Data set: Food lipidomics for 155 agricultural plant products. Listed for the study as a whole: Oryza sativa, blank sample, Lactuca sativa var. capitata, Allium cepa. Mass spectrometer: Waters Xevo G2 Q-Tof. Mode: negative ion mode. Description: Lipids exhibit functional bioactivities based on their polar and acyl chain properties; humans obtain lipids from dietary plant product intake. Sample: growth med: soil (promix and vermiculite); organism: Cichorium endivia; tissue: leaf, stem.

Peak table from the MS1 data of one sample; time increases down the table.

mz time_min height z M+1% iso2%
691.446 12.45 4.7e2 - - -
123.059 12.45 1.5e2 - - -
673.471 12.46 5.5e2 - - -
134.037 12.46 1.7e2 - - -
697.483 12.47 4.5e2 - - -
320.718 12.47 2.5e2 - - -
669.445 12.47 4.0e2 - - -
110.041 12.47 2.1e2 - - -
180.842 12.48 6.2e2 - - -
127.050 12.48 2.5e2 - - -
791.412 12.48 1.8e2 - - -
146.969 12.48 1.6e2 - - -
322.713 12.48 3.4e2 - - -
937.545 12.48 1.7e2 - - -
318.716 12.49 2.5e2 - - -
951.533 12.49 1.5e2 - - -
697.469 12.50 4.7e2 - - -
699.501 12.50 2.1e2 - - -
734.476 12.50 2.0e2 - - -
673.475 12.51 3.1e2 - - -
197.806 12.51 2.4e2 - - -
485.290 12.51 3.1e2 - - -
813.399 12.51 2.9e2 - - -
146.964 12.52 1.7e2 - - -
195.810 12.52 1.6e2 - - -
144.880 12.52 2.8e2 - - -
937.535 12.52 1.7e2 - - -
791.427 12.53 1.9e2 - - -
150.066 12.53 1.6e2 - - -
100.931 12.53 4.5e2 - - -
187.942 12.54 1.9e2 - - -
124.053 12.54 1.8e2 - - -
320.716 12.55 2.9e2 - - -
754.425 12.55 2.0e2 - - -
162.843 12.55 1.7e2 - - -
694.451 12.55 5.7e2 - - -
106.043 12.55 1.8e2 - - -
769.447 12.56 2.0e2 - - -
758.473 12.56 1.5e2 - - -
669.443 12.56 4.8e2 - - -
756.449 12.56 2.0e2 - - -
322.712 12.57 3.1e2 - - -
106.044 12.57 1.7e2 - - -
698.495 12.57 2.2e2 - - -
734.470 12.58 2.4e2 - - -
734.453 12.58 3.3e2 - - -
697.486 12.59 5.7e2 - - -
758.456 12.59 3.7e2 - - -
691.437 12.59 2.3e2 - - -
195.814 12.59 1.7e2 - - -
763.469 12.59 1.6e2 - - -
144.882 12.60 3.2e2 - - -
699.500 12.60 2.2e2 - - -
187.941 12.60 2.1e2 - - -
127.052 12.60 1.6e2 - - -
158.974 12.60 6.1e2 - - -
756.436 12.60 2.3e2 - - -
672.463 12.62 7.0e2 - - -
100.933 12.62 5.4e2 - - -
146.968 12.62 3.4e2 - - -
694.466 12.63 4.4e2 - - -
124.057 12.63 3.6e2 - - -
699.505 12.63 3.1e2 - - -
112.999 12.63 2.0e2 - - -
158.977 12.64 4.0e2 - - -
136.050 12.64 2.1e2 - - -
674.478 12.65 2.0e2 - - -
696.455 12.65 5.4e2 - - -
756.451 12.65 2.1e2 - - -
123.058 12.65 2.4e2 - - -
669.449 12.66 6.3e2 - - -
142.886 12.66 2.5e2 - - -
231.937 12.67 2.3e2 - - -
134.037 12.67 2.1e2 - - -
670.459 12.67 4.3e2 - - -
793.431 12.67 2.9e2 - - -
691.426 12.68 3.2e2 - - -
754.422 12.68 1.9e2 - - -
763.462 12.69 1.5e2 - - -
691.439 12.69 5.0e2 - - -
780.441 12.69 2.3e2 - - -
324.713 12.69 1.7e2 - - -
770.443 12.69 1.6e2 - - -
756.444 12.70 3.0e2 - - -
187.939 12.70 2.9e2 - - -
157.933 12.70 2.0e2 - - -
758.461 12.70 1.8e2 - - -
159.975 12.70 2.1e2 - - -
673.485 12.71 3.8e2 - - -
146.965 12.71 2.1e2 - - -
127.050 12.73 2.0e2 - - -
793.420 12.73 4.8e2 - - -
322.713 12.73 4.0e2 - - -
320.716 12.74 3.2e2 - - -
791.414 12.74 4.2e2 - - -
219.846 12.74 3.5e2 - - -
137.010 12.74 1.7e2 - - -
150.069 12.75 1.6e2 - - -
691.429 12.76 3.0e2 - - -
124.052 12.76 1.9e2 - - -
